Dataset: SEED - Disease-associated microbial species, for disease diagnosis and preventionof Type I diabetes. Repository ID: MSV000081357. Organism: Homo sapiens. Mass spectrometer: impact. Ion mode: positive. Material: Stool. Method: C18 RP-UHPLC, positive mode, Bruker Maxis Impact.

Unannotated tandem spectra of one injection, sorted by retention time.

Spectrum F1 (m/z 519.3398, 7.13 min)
{"msms": [[133.087, 0.02], [516.330, 0.09], [516.833, 0.06], [517.378, 0.75], [519.340, 1.00]]}

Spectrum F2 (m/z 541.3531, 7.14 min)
{"msms": [[89.060, 0.02], [133.087, 0.02], [144.079, 0.01], [166.091, 0.01], [177.114, 0.02], [241.218, 0.02], [277.101, 0.01], [538.345, 0.08], [538.845, 0.06], [539.349, 0.04], [539.849, 0.01], [541.353, 1.00]]}

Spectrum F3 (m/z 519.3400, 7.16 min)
{"msms": [[89.060, 0.02], [133.087, 0.03], [144.078, 0.01], [177.115, 0.01], [516.331, 0.09], [516.833, 0.08], [517.378, 0.46], [517.834, 0.01], [519.340, 1.00]]}

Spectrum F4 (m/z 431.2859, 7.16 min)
{"msms": [[207.055, 0.02], [233.072, 0.02], [251.082, 0.03], [277.099, 0.03], [406.262, 0.02], [428.277, 0.21], [428.779, 0.19], [429.324, 1.00], [431.286, 0.30]]}

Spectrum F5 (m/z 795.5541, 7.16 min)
{"msms": [[793.538, 0.03], [795.555, 1.00]]}

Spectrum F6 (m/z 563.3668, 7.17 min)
{"msms": [[89.060, 0.02], [133.086, 0.02], [144.078, 0.01], [560.358, 0.08], [560.860, 0.06], [561.405, 0.43], [563.367, 1.00]]}

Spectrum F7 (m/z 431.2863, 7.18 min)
{"msms": [[89.060, 0.03], [133.087, 0.03], [207.056, 0.03], [233.074, 0.04], [251.081, 0.04], [277.100, 0.04], [406.265, 0.04], [428.277, 0.39], [428.779, 0.31], [429.324, 1.00], [429.780, 0.02], [431.286, 0.46]]}

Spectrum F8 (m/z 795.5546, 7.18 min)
{"msms": [[793.539, 0.01], [795.555, 1.00]]}

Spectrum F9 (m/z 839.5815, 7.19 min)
{"msms": [[837.567, 0.01], [839.582, 1.00]]}

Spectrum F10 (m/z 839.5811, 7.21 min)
{"msms": [[837.567, 0.01], [839.582, 1.00]]}

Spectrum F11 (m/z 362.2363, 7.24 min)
{"msms": [[161.067, 0.06], [163.030, 0.07], [181.041, 0.05], [183.081, 0.05], [189.045, 0.05], [207.056, 0.16], [233.073, 0.13], [249.120, 0.06], [251.083, 0.20], [277.100, 0.17], [321.126, 0.07], [340.224, 0.11], [340.727, 0.05], [362.237, 1.00]]}

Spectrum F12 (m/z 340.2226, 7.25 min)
{"msms": [[161.065, 0.07], [163.030, 0.08], [181.040, 0.06], [183.079, 0.08], [189.045, 0.07], [205.094, 0.05], [207.057, 0.19], [233.071, 0.16], [249.120, 0.05], [251.083, 0.28], [277.099, 0.20], [318.211, 0.14], [321.126, 0.11], [340.223, 1.00]]}

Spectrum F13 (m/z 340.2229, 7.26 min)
{"msms": [[161.067, 0.08], [163.030, 0.07], [181.040, 0.06], [183.080, 0.06], [189.045, 0.09], [207.056, 0.16], [227.105, 0.05], [233.072, 0.17], [249.121, 0.05], [251.082, 0.28], [277.099, 0.20], [318.210, 0.11], [321.127, 0.10], [340.224, 1.00]]}

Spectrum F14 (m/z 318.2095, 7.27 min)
{"msms": [[161.067, 0.13], [163.029, 0.13], [181.039, 0.10], [183.080, 0.08], [189.045, 0.11], [205.093, 0.13], [207.056, 0.25], [225.067, 0.07], [227.107, 0.12], [233.073, 0.22], [251.083, 0.42], [277.098, 0.22], [296.196, 0.13], [318.210, 1.00]]}

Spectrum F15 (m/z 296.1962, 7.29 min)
{"msms": [[145.019, 0.11], [161.066, 0.28], [163.029, 0.27], [181.040, 0.23], [183.080, 0.22], [189.047, 0.17], [205.093, 0.21], [207.056, 0.51], [225.068, 0.10], [233.072, 0.32], [251.084, 0.56], [274.184, 0.13], [277.099, 0.40], [296.197, 1.00]]}

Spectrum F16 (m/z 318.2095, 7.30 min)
{"msms": [[161.067, 0.13], [163.030, 0.17], [181.041, 0.09], [183.079, 0.16], [189.045, 0.11], [205.093, 0.15], [207.057, 0.27], [225.068, 0.07], [227.107, 0.09], [233.073, 0.21], [251.083, 0.40], [277.100, 0.30], [296.197, 0.11], [318.210, 1.00]]}

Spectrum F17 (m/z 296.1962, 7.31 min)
{"msms": [[139.053, 0.11], [145.018, 0.09], [161.067, 0.24], [163.030, 0.24], [181.039, 0.13], [183.081, 0.22], [189.046, 0.14], [205.093, 0.14], [207.056, 0.49], [233.072, 0.30], [251.083, 0.50], [274.185, 0.08], [277.099, 0.35], [296.197, 1.00]]}

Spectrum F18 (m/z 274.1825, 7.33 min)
{"msms": [[119.002, 0.20], [126.046, 0.17], [139.053, 0.22], [145.019, 0.28], [161.066, 0.86], [163.030, 0.64], [181.041, 0.41], [183.079, 0.58], [189.045, 0.43], [207.056, 0.98], [225.066, 0.30], [233.073, 0.48], [251.084, 0.78], [274.183, 1.00]]}

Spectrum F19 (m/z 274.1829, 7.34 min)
{"msms": [[119.003, 0.17], [139.054, 0.29], [145.017, 0.26], [148.058, 0.17], [161.067, 0.69], [163.029, 0.49], [181.041, 0.42], [183.079, 0.56], [189.046, 0.32], [207.056, 0.89], [225.067, 0.17], [233.072, 0.54], [251.083, 0.85], [274.184, 1.00]]}

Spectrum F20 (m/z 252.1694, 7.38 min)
{"msms": [[100.992, 0.29], [119.002, 0.22], [126.045, 0.25], [139.054, 0.37], [145.018, 0.47], [148.059, 0.30], [161.067, 0.83], [163.029, 0.88], [181.041, 0.58], [189.045, 0.41], [207.056, 1.00], [225.067, 0.15], [233.073, 0.42], [252.172, 0.26]]}

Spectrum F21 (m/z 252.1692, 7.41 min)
{"msms": [[100.991, 0.22], [119.003, 0.25], [126.045, 0.19], [139.055, 0.45], [145.019, 0.31], [148.058, 0.18], [161.067, 0.60], [163.029, 0.79], [181.041, 0.76], [189.046, 0.29], [207.055, 1.00], [225.068, 0.23], [233.073, 0.40], [252.169, 0.19]]}

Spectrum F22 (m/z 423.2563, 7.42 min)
{"msms": [[89.060, 0.05], [133.087, 0.03], [134.985, 0.11], [152.996, 0.44], [162.981, 0.34], [180.992, 1.00], [181.995, 0.05], [199.002, 0.14], [237.055, 0.05], [274.183, 0.03], [355.222, 0.02]]}

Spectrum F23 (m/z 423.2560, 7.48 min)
{"msms": [[89.061, 0.05], [133.087, 0.03], [134.985, 0.11], [152.996, 0.47], [162.981, 0.36], [180.992, 1.00], [181.995, 0.04], [199.002, 0.15], [237.055, 0.04]]}

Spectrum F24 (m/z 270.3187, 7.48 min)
{"msms": [[161.065, 0.18], [163.030, 0.21], [172.954, 0.13], [174.949, 0.17], [190.965, 0.13], [192.959, 0.41], [207.056, 0.31], [210.970, 0.88], [226.964, 0.22], [228.981, 1.00], [251.084, 0.18], [257.050, 0.33], [267.032, 0.20], [270.320, 0.60]]}

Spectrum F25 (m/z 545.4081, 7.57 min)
{"msms": [[487.367, 0.01], [503.333, 0.01], [543.392, 0.02], [545.408, 1.00]]}

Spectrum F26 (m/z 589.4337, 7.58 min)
{"msms": [[409.351, 0.01], [547.356, 0.01], [587.418, 0.03], [589.434, 1.00]]}

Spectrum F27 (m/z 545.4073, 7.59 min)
{"msms": [[487.366, 0.01], [503.331, 0.01], [543.394, 0.02], [545.408, 1.00]]}

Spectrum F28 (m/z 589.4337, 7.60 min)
{"msms": [[409.350, 0.01], [547.358, 0.01], [551.339, 0.01], [587.419, 0.02], [589.434, 1.00]]}

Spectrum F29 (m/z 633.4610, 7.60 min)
{"msms": [[591.383, 0.01], [631.444, 0.03], [633.462, 1.00]]}

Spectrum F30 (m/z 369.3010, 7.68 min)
{"msms": [[95.089, 0.01], [158.999, 0.01], [175.147, 0.01], [205.092, 0.01], [207.057, 0.01], [225.067, 0.01], [233.072, 0.01], [245.073, 0.02], [249.124, 0.01], [251.084, 0.02], [277.097, 0.02], [367.258, 0.02], [367.283, 0.03], [369.301, 1.00]]}

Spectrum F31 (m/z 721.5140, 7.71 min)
{"msms": [[718.488, 0.01], [719.493, 0.01], [721.514, 1.00]]}

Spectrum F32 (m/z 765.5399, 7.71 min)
{"msms": [[763.512, 0.01], [765.541, 1.00]]}

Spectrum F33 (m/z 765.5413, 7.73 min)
{"msms": [[763.493, 0.01], [765.541, 1.00]]}

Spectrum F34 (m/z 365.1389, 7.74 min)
{"msms": [[134.997, 0.08], [135.120, 0.12], [145.102, 0.09], [177.007, 0.09], [243.098, 0.12], [333.199, 0.10], [365.140, 1.00]]}

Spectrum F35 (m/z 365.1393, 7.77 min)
{"msms": [[98.976, 0.20], [116.985, 0.08], [123.119, 0.09], [159.000, 0.12], [177.006, 0.15], [219.019, 0.11], [243.095, 0.08], [277.096, 0.10], [333.204, 0.11], [365.139, 1.00]]}

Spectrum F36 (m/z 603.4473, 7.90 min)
{"msms": [[261.115, 0.01], [365.137, 0.01], [411.379, 0.01], [485.346, 0.01], [505.356, 0.01], [565.354, 0.01], [600.376, 0.02], [600.427, 0.04], [601.383, 0.05], [601.430, 0.08], [601.877, 0.01], [603.447, 1.00]]}

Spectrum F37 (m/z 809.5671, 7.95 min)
{"msms": [[337.108, 0.02], [353.268, 0.01], [365.141, 0.01], [383.314, 0.01], [449.307, 0.01], [495.257, 0.01], [805.550, 0.01], [806.525, 0.01], [806.560, 0.01], [807.543, 0.02], [809.567, 1.00]]}

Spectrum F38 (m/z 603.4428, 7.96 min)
{"msms": [[261.106, 0.06], [365.137, 0.13], [411.371, 0.26], [412.371, 0.10], [429.372, 0.09], [475.308, 0.05], [561.366, 0.06], [565.373, 0.09], [567.280, 0.08], [568.279, 0.06], [600.419, 0.61], [601.385, 0.62], [601.431, 1.00], [601.880, 0.09]]}

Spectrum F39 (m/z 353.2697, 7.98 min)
{"msms": [[98.976, 0.35], [121.100, 0.34], [123.117, 0.30], [158.999, 0.34], [177.006, 0.25], [319.186, 0.32], [351.217, 1.00], [353.270, 0.81]]}

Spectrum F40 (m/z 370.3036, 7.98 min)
{"msms": [[107.084, 0.05], [233.070, 0.06], [251.083, 0.06], [331.219, 0.05], [368.430, 0.44], [370.303, 1.00]]}

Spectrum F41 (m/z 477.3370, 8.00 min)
{"msms": [[133.084, 0.01], [147.117, 0.02], [251.047, 0.20], [252.052, 0.01], [307.112, 0.18], [308.118, 0.03], [363.175, 0.17], [364.178, 0.04], [419.235, 0.02], [438.343, 0.02], [474.325, 0.02], [474.373, 0.02], [475.312, 0.09], [477.338, 1.00]]}

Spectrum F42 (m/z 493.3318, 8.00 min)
{"msms": [[89.060, 0.02], [133.089, 0.03], [177.114, 0.02], [211.096, 0.03], [307.113, 0.02], [363.173, 0.02], [411.342, 0.02], [429.337, 0.02], [439.198, 0.04], [449.309, 0.16], [450.310, 0.11], [451.327, 0.02], [491.336, 0.21], [493.332, 1.00]]}

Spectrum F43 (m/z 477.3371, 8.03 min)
{"msms": [[251.048, 0.20], [251.146, 0.01], [252.052, 0.03], [307.111, 0.18], [308.113, 0.04], [363.175, 0.19], [364.177, 0.05], [441.339, 0.01], [459.348, 0.01], [461.334, 0.01], [474.317, 0.03], [475.310, 0.10], [475.339, 0.09], [477.338, 1.00]]}

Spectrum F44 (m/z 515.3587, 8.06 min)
{"msms": [[397.290, 0.01], [457.348, 0.01], [473.311, 0.01], [477.286, 0.02], [477.338, 0.26], [478.341, 0.03], [479.348, 0.01], [495.350, 0.01], [497.330, 0.01], [512.355, 0.03], [512.388, 0.02], [513.331, 0.04], [513.377, 0.11], [515.360, 1.00]]}

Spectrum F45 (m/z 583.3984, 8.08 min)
{"msms": [[89.059, 0.05], [133.086, 0.06], [177.114, 0.04], [221.137, 0.01], [371.229, 0.02], [559.329, 0.01], [567.454, 0.01], [580.377, 0.04], [580.878, 0.02], [581.304, 0.01], [581.376, 0.04], [581.483, 0.01], [581.873, 0.01], [583.398, 1.00]]}

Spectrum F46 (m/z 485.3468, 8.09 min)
{"msms": [[191.185, 0.01], [193.121, 0.01], [275.115, 0.02], [449.302, 0.11], [467.314, 0.02], [482.351, 0.02], [483.350, 0.18], [485.348, 1.00]]}

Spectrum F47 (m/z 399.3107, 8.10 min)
{"msms": [[121.099, 0.03], [383.333, 0.10], [397.258, 0.04], [397.297, 0.24], [397.338, 0.07], [399.310, 1.00]]}

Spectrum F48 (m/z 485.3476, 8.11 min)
{"msms": [[339.271, 0.01], [429.295, 0.02], [449.299, 0.05], [467.304, 0.01], [471.358, 0.01], [482.322, 0.02], [482.347, 0.03], [483.350, 0.30], [485.349, 1.00]]}

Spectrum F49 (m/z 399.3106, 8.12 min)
{"msms": [[149.065, 0.04], [341.284, 0.07], [383.338, 0.05], [384.330, 0.04], [397.297, 0.31], [399.312, 1.00]]}

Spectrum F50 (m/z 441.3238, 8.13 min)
{"msms": [[93.071, 0.03], [107.084, 0.05], [145.101, 0.03], [149.097, 0.03], [159.116, 0.03], [161.096, 0.03], [339.225, 0.09], [340.280, 0.05], [357.233, 0.03], [423.330, 0.07], [425.336, 0.03], [438.301, 0.03], [439.342, 0.09], [441.324, 1.00]]}

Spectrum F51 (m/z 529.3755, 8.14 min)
{"msms": [[109.101, 0.01], [119.087, 0.02], [217.103, 0.02], [233.115, 0.04], [319.228, 0.01], [321.247, 0.01], [473.326, 0.01], [485.337, 0.03], [486.327, 0.01], [526.390, 0.02], [527.342, 0.08], [527.395, 0.14], [529.375, 1.00]]}

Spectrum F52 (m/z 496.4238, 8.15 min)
{"msms": [[95.084, 0.12], [103.076, 0.10], [119.085, 0.14], [123.116, 0.15], [147.117, 0.11], [149.135, 0.10], [177.110, 0.10], [277.218, 0.22], [385.148, 0.28], [441.213, 0.81], [442.225, 0.17], [479.319, 0.09], [493.336, 1.00], [494.336, 0.65]]}

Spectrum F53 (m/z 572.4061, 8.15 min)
{"msms": [[117.091, 0.06], [123.116, 0.03], [261.126, 0.05], [313.204, 0.04], [337.105, 0.04], [365.137, 0.03], [389.251, 0.05], [397.350, 0.03], [441.322, 0.03], [447.293, 0.05], [505.334, 0.05], [569.406, 1.00], [569.867, 0.04], [570.409, 0.49]]}

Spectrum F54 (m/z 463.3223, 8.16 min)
{"msms": [[460.312, 0.02], [460.356, 0.02], [461.326, 1.00], [463.322, 0.85]]}

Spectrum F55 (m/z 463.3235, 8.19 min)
{"msms": [[95.086, 0.02], [261.146, 0.01], [269.139, 0.01], [443.354, 0.02], [460.356, 0.03], [461.326, 0.38], [463.322, 1.00]]}

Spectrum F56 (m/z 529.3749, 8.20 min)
{"msms": [[233.115, 0.09], [321.244, 0.13], [362.198, 0.02], [397.290, 0.02], [463.311, 0.02], [526.345, 0.04], [526.387, 0.09], [527.345, 0.12], [527.394, 0.22], [529.375, 1.00]]}

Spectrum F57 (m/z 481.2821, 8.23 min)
{"msms": [[161.096, 0.07], [421.305, 0.12], [423.207, 0.25], [425.210, 0.06], [441.249, 0.14], [443.315, 0.10], [443.352, 0.07], [463.322, 0.11], [478.335, 0.11], [478.442, 0.07], [479.264, 0.33], [479.342, 0.53], [481.278, 1.00]]}

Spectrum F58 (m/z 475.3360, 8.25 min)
{"msms": [[95.086, 0.05], [107.086, 0.04], [147.116, 0.04], [251.048, 0.22], [307.110, 0.24], [308.115, 0.05], [362.262, 0.12], [363.176, 0.30], [364.175, 0.06], [413.345, 0.06], [472.370, 0.15], [473.323, 0.14], [473.365, 0.14], [475.333, 1.00]]}

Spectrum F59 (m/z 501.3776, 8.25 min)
{"msms": [[135.117, 0.05], [158.963, 0.04], [189.165, 0.13], [191.180, 0.08], [245.142, 0.03], [463.322, 0.14], [464.327, 0.04], [481.330, 0.21], [482.334, 0.06], [498.284, 0.06], [498.356, 0.04], [498.391, 0.06], [499.358, 0.19], [501.377, 1.00]]}

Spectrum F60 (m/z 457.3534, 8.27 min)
{"msms": [[175.149, 0.02], [202.135, 0.02], [203.178, 0.02], [271.209, 0.02], [407.357, 0.02], [415.282, 0.02], [455.344, 0.14], [457.352, 1.00]]}

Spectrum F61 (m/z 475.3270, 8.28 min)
{"msms": [[109.103, 0.03], [175.112, 0.04], [251.049, 0.27], [252.049, 0.04], [307.112, 0.22], [308.119, 0.04], [363.178, 0.22], [364.179, 0.03], [419.245, 0.05], [423.209, 0.03], [433.269, 0.03], [472.370, 0.21], [473.335, 0.14], [475.325, 1.00]]}

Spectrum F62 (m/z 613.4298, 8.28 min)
{"msms": [[259.039, 0.02], [269.137, 0.03], [315.100, 0.02], [317.171, 0.07], [318.181, 0.01], [561.245, 0.02], [609.848, 0.01], [609.913, 0.05], [610.419, 0.08], [610.918, 0.02], [611.419, 0.23], [611.517, 0.02], [611.914, 0.01], [613.427, 1.00]]}

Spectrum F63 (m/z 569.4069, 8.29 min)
{"msms": [[123.119, 0.02], [143.037, 0.01], [261.134, 0.02], [420.834, 0.01], [503.318, 0.03], [505.326, 0.01], [566.371, 0.03], [566.404, 0.04], [566.885, 0.01], [567.390, 0.31], [567.866, 0.03], [569.406, 1.00]]}

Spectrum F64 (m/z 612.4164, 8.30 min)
{"msms": [[117.092, 0.01], [133.084, 0.01], [269.140, 0.01], [283.270, 0.01], [317.174, 0.03], [318.177, 0.02], [608.905, 0.01], [609.351, 0.04], [609.412, 0.12], [609.852, 0.03], [609.914, 0.06], [610.360, 0.02], [610.417, 0.05], [612.419, 1.00]]}

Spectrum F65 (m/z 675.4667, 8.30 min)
{"msms": [[337.105, 0.08], [338.109, 0.01], [365.138, 0.15], [366.144, 0.02], [519.336, 0.02], [536.552, 0.01], [672.439, 0.06], [672.477, 0.07], [672.925, 0.02], [673.313, 0.01], [673.488, 0.33], [673.947, 0.01], [675.470, 1.00]]}

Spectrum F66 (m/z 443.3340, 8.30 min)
{"msms": [[95.086, 0.11], [107.085, 0.12], [109.102, 0.15], [121.102, 0.09], [133.102, 0.14], [145.105, 0.08], [149.132, 0.11], [177.165, 0.09], [217.160, 0.10], [405.358, 0.12], [427.358, 0.12], [440.326, 0.15], [441.322, 1.00], [443.336, 0.87]]}

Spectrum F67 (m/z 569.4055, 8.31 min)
{"msms": [[115.076, 0.02], [143.032, 0.03], [226.949, 0.02], [269.137, 0.03], [503.324, 0.02], [505.294, 0.02], [507.300, 0.01], [527.274, 0.03], [547.345, 0.01], [566.362, 0.04], [566.403, 0.05], [567.391, 0.33], [567.861, 0.01], [569.407, 1.00]]}

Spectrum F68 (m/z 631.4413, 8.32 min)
{"msms": [[144.079, 0.01], [305.161, 0.02], [319.224, 0.01], [321.240, 0.01], [333.172, 0.02], [335.219, 0.03], [505.284, 0.01], [589.360, 0.02], [615.471, 0.01], [628.449, 0.05], [628.903, 0.01], [629.243, 0.01], [629.459, 0.26], [631.443, 1.00]]}

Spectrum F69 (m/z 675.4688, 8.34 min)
{"msms": [[337.106, 0.07], [338.114, 0.02], [349.184, 0.01], [359.217, 0.01], [365.137, 0.12], [366.144, 0.02], [529.373, 0.01], [671.464, 0.02], [671.951, 0.01], [672.444, 0.08], [672.940, 0.04], [673.487, 0.23], [673.936, 0.02], [675.469, 1.00]]}

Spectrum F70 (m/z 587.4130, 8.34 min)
{"msms": [[171.029, 0.01], [189.040, 0.01], [317.176, 0.02], [334.239, 0.01], [379.212, 0.01], [397.220, 0.01], [411.366, 0.02], [505.297, 0.01], [535.295, 0.03], [558.019, 0.01], [584.424, 0.04], [585.383, 0.05], [585.437, 0.17], [587.417, 1.00]]}

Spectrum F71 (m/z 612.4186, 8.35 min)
{"msms": [[269.139, 0.01], [283.264, 0.01], [315.099, 0.01], [317.174, 0.02], [561.248, 0.01], [609.355, 0.02], [609.414, 0.06], [609.851, 0.01], [609.910, 0.05], [610.346, 0.01], [610.407, 0.02], [610.433, 0.02], [610.896, 0.01], [612.418, 1.00]]}

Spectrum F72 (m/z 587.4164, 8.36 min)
{"msms": [[91.055, 0.01], [175.131, 0.01], [261.127, 0.03], [295.150, 0.01], [334.246, 0.01], [411.368, 0.02], [505.291, 0.02], [535.295, 0.03], [536.295, 0.01], [553.313, 0.01], [584.352, 0.01], [584.423, 0.04], [585.435, 0.25], [587.416, 1.00]]}

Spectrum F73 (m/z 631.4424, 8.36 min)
{"msms": [[305.160, 0.02], [333.162, 0.01], [333.191, 0.01], [335.224, 0.02], [505.289, 0.01], [533.384, 0.01], [589.352, 0.02], [627.915, 0.01], [628.412, 0.09], [628.916, 0.06], [629.339, 0.01], [629.458, 0.20], [629.911, 0.02], [631.444, 1.00]]}

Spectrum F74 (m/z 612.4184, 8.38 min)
{"msms": [[179.068, 0.01], [203.021, 0.01], [283.265, 0.01], [317.175, 0.03], [389.249, 0.01], [447.299, 0.01], [594.466, 0.01], [608.902, 0.01], [609.417, 0.07], [609.849, 0.01], [609.913, 0.03], [610.412, 0.03], [610.914, 0.01], [612.419, 1.00]]}

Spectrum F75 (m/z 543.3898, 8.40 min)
{"msms": [[217.104, 0.01], [287.144, 0.01], [427.297, 0.01], [441.321, 0.01], [483.358, 0.01], [499.339, 0.01], [505.291, 0.01], [517.288, 0.01], [535.291, 0.01], [536.295, 0.01], [540.391, 0.01], [541.293, 0.01], [541.411, 0.15], [543.390, 1.00]]}

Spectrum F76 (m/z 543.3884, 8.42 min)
{"msms": [[217.107, 0.01], [249.147, 0.01], [287.148, 0.01], [337.105, 0.01], [441.321, 0.01], [500.356, 0.01], [503.279, 0.01], [540.353, 0.02], [540.397, 0.01], [540.859, 0.01], [541.319, 0.01], [541.409, 0.13], [543.389, 1.00]]}

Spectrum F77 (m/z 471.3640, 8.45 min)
{"msms": [[95.084, 0.02], [121.103, 0.02], [135.115, 0.02], [137.133, 0.03], [201.165, 0.02], [203.182, 0.02], [307.110, 0.02], [307.197, 0.02], [363.178, 0.03], [453.327, 0.02], [468.336, 0.02], [469.364, 0.12], [471.367, 1.00]]}

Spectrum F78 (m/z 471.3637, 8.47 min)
{"msms": [[95.085, 0.04], [109.103, 0.02], [119.086, 0.02], [121.102, 0.03], [133.100, 0.03], [251.045, 0.03], [307.111, 0.03], [408.329, 0.02], [425.343, 0.03], [453.337, 0.03], [469.331, 0.07], [469.365, 0.15], [471.368, 1.00]]}

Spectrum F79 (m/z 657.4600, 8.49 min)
{"msms": [[144.077, 0.01], [333.163, 0.01], [375.192, 0.01], [653.874, 0.01], [653.940, 0.02], [654.390, 0.01], [654.436, 0.03], [654.507, 0.01], [654.869, 0.01], [654.944, 0.01], [655.457, 0.06], [655.933, 0.01], [657.458, 1.00]]}

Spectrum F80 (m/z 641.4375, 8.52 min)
{"msms": [[117.090, 0.01], [305.158, 0.07], [322.866, 0.01], [529.376, 0.01], [611.412, 0.01], [637.903, 0.01], [638.413, 0.07], [638.527, 0.01], [638.915, 0.02], [639.330, 0.01], [639.441, 0.11], [639.541, 0.01], [639.921, 0.02], [641.439, 1.00]]}

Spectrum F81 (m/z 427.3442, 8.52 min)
{"msms": [[95.085, 0.05], [109.102, 0.04], [119.085, 0.05], [135.117, 0.06], [149.135, 0.06], [175.149, 0.06], [360.854, 0.06], [383.339, 0.05], [424.492, 0.11], [425.216, 0.06], [425.310, 0.06], [425.493, 0.08], [427.340, 1.00]]}

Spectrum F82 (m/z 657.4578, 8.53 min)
{"msms": [[653.940, 0.15], [654.365, 0.07], [654.424, 0.14], [654.457, 0.14], [655.444, 0.38], [655.933, 0.05], [657.457, 1.00]]}

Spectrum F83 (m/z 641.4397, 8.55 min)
{"msms": [[81.032, 0.01], [297.277, 0.01], [305.157, 0.05], [306.160, 0.01], [447.292, 0.01], [472.258, 0.01], [529.368, 0.01], [637.913, 0.01], [638.417, 0.03], [638.553, 0.01], [638.917, 0.02], [639.424, 0.05], [639.918, 0.01], [641.439, 1.00]]}

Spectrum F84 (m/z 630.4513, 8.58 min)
{"msms": [[117.091, 0.20], [175.133, 0.30], [313.203, 0.17], [319.226, 0.16], [331.209, 0.39], [389.253, 0.30], [447.296, 0.25], [485.346, 0.16], [506.351, 0.14], [621.425, 0.16], [626.920, 0.26], [627.436, 1.00], [627.924, 0.18], [628.447, 0.56]]}

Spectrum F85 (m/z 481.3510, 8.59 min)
{"msms": [[97.101, 0.05], [125.095, 0.05], [195.098, 0.04], [441.333, 0.04], [478.335, 0.09], [479.256, 0.04], [479.328, 0.11], [479.349, 0.13], [481.351, 1.00]]}

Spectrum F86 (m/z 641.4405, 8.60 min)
{"msms": [[117.091, 0.01], [175.134, 0.01], [305.158, 0.03], [306.162, 0.01], [389.255, 0.01], [447.286, 0.01], [571.401, 0.01], [621.424, 0.01], [637.906, 0.01], [638.417, 0.02], [638.919, 0.01], [639.354, 0.01], [639.433, 0.02], [641.439, 1.00]]}

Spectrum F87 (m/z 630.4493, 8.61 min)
{"msms": [[115.074, 0.14], [117.092, 0.21], [313.199, 0.17], [333.167, 0.14], [389.251, 0.28], [447.296, 0.28], [505.339, 0.24], [563.374, 0.19], [593.388, 0.15], [622.420, 0.14], [626.919, 0.41], [627.447, 1.00], [628.397, 0.21], [628.453, 0.48]]}

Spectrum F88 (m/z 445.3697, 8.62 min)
{"msms": [[95.083, 0.04], [105.069, 0.05], [107.085, 0.07], [157.101, 0.04], [159.117, 0.07], [161.097, 0.05], [173.098, 0.05], [199.152, 0.06], [269.189, 0.07], [359.248, 0.04], [409.346, 0.06], [442.348, 0.05], [443.252, 0.08], [443.336, 1.00]]}

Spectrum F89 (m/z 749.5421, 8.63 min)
{"msms": [[90.979, 0.01], [337.107, 0.02], [393.206, 0.01], [694.585, 0.01], [725.497, 0.02], [725.850, 0.02], [726.170, 0.01], [745.526, 0.02], [746.480, 0.03], [746.537, 0.06], [747.504, 0.09], [747.536, 0.09], [747.988, 0.03], [749.542, 1.00]]}

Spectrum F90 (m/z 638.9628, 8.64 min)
{"msms": [[117.092, 0.14], [157.122, 0.15], [175.132, 0.15], [305.157, 0.31], [322.867, 0.19], [390.854, 0.19], [563.374, 0.14], [571.394, 0.23], [597.422, 0.10], [635.447, 0.49], [636.442, 0.30], [636.497, 0.34], [636.574, 0.23], [637.438, 1.00]]}

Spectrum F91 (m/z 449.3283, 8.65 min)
{"msms": [[123.118, 0.07], [362.254, 0.08], [446.312, 0.19], [447.322, 0.18], [449.324, 1.00]]}
